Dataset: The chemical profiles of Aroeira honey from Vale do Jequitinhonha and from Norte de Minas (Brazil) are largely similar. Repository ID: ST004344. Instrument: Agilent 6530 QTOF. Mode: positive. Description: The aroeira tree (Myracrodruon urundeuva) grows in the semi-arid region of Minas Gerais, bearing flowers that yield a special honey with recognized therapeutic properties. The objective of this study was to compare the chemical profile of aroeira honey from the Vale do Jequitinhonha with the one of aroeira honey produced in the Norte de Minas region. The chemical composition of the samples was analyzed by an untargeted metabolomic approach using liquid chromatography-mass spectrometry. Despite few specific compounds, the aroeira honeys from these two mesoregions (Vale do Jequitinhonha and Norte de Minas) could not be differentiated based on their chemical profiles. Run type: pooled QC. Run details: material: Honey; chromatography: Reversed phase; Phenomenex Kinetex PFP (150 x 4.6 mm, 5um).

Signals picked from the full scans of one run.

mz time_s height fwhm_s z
329.085 299 6.7e3 10 -
136.076 299 1.1e5 8 1
119.049 299 2.7e4 8 1
147.044 300 1.7e4 8 1
121.062 300 8.5e3 6 1
182.082 300 8.4e3 8 -
124.047 300 5.5e3 8 -
276.145 306 6.8e4 20 1
294.155 306 1.6e4 27 1
258.134 307 5.7e3 23 -
230.140 307 5.0e3 27 1
232.154 324 1.5e4 7 1
146.060 325 5.0e4 6 1
338.124 328 1.6e4 6 1
106.066 330 6.5e3 4 1
383.146 332 1.8e4 7 1
137.046 332 8.0e3 6 -
152.057 333 8.6e3 6 1
121.051 333 9.8e3 33 1
136.931 333 8.2e3 192 -
162.103 336 5.3e3 4 1
121.063 337 2.1e4 5 1
106.065 337 5.5e3 4 -
301.142 338 3.5e4 7 1
150.027 338 5.7e3 11 -
275.111 339 1.2e4 6 1
922.010 340 2.4e4 26 -
923.013 341 5.2e3 27 1
174.055 343 2.9e4 5 1
383.146 345 6.5e3 5 1
106.066 345 6.1e3 14 -
232.155 348 6.4e4 28 1
250.165 349 2.6e4 26 1
140.071 350 6.1e3 5 -
121.051 359 1.0e4 39 -
106.065 364 6.3e3 6 -
118.920 368 6.9e3 187 -
310.129 375 8.4e4 6 1
292.118 375 3.1e4 5 1
350.122 376 6.4e3 6 -
130.065 376 6.5e3 4 -
160.076 377 7.8e4 4 1
174.150 382 8.0e5 6 1
347.291 382 5.9e3 4 1
311.074 382 1.2e4 5 1
409.198 382 5.5e3 5 1
106.066 384 5.6e3 8 -
372.104 392 5.6e3 12 -
328.140 392 4.2e5 14 1
264.124 392 6.4e4 13 1
178.087 392 1.7e4 12 1
246.113 392 6.3e3 10 1
310.131 393 1.2e6 16 1
282.134 393 2.7e4 14 -
132.081 393 1.5e4 13 1
161.068 393 1.1e4 15 -
208.097 393 6.0e3 13 -
292.119 394 8.5e4 15 1
693.218 394 5.7e3 10 1
109.029 394 9.9e3 4 -
350.122 396 2.6e5 11 1
366.094 396 1.7e4 12 1
107.050 397 2.2e5 5 1
166.087 397 1.2e5 7 1
490.193 397 7.9e4 9 1
369.113 397 1.3e4 4 1
204.034 397 1.0e4 6 1
531.166 397 1.0e4 5 1
102.047 397 5.5e3 6 -
120.088 397 1.2e6 4 -
103.055 397 5.4e5 5 1
121.084 397 4.6e5 5 1
131.049 397 1.1e5 6 1
512.175 397 3.3e4 6 1
149.060 397 2.8e4 6 1
105.070 397 2.7e4 5 -
119.073 397 2.6e4 5 -
472.182 397 2.5e4 10 1
105.045 397 1.8e4 5 1
118.065 397 1.2e4 6 -
534.191 397 7.3e3 4 1
352.126 398 8.1e3 12 1
210.051 398 5.7e3 5 -
106.066 401 5.1e3 6 -
320.125 401 7.2e3 5 -
302.115 401 6.5e3 4 -
242.100 404 6.3e3 4 -
220.118 404 5.8e3 4 1
189.066 405 7.4e3 3 -
389.178 407 8.7e3 4 -
302.114 410 4.4e4 4 1
110.072 410 6.7e3 4 1
320.125 411 2.4e4 4 1
106.065 411 6.6e3 3 -
130.065 413 6.2e3 7 -
175.087 413 8.2e3 12 -
266.139 414 2.2e4 5 1
284.150 414 1.0e4 4 1
280.118 414 1.2e4 7 1
367.151 414 8.8e3 4 1
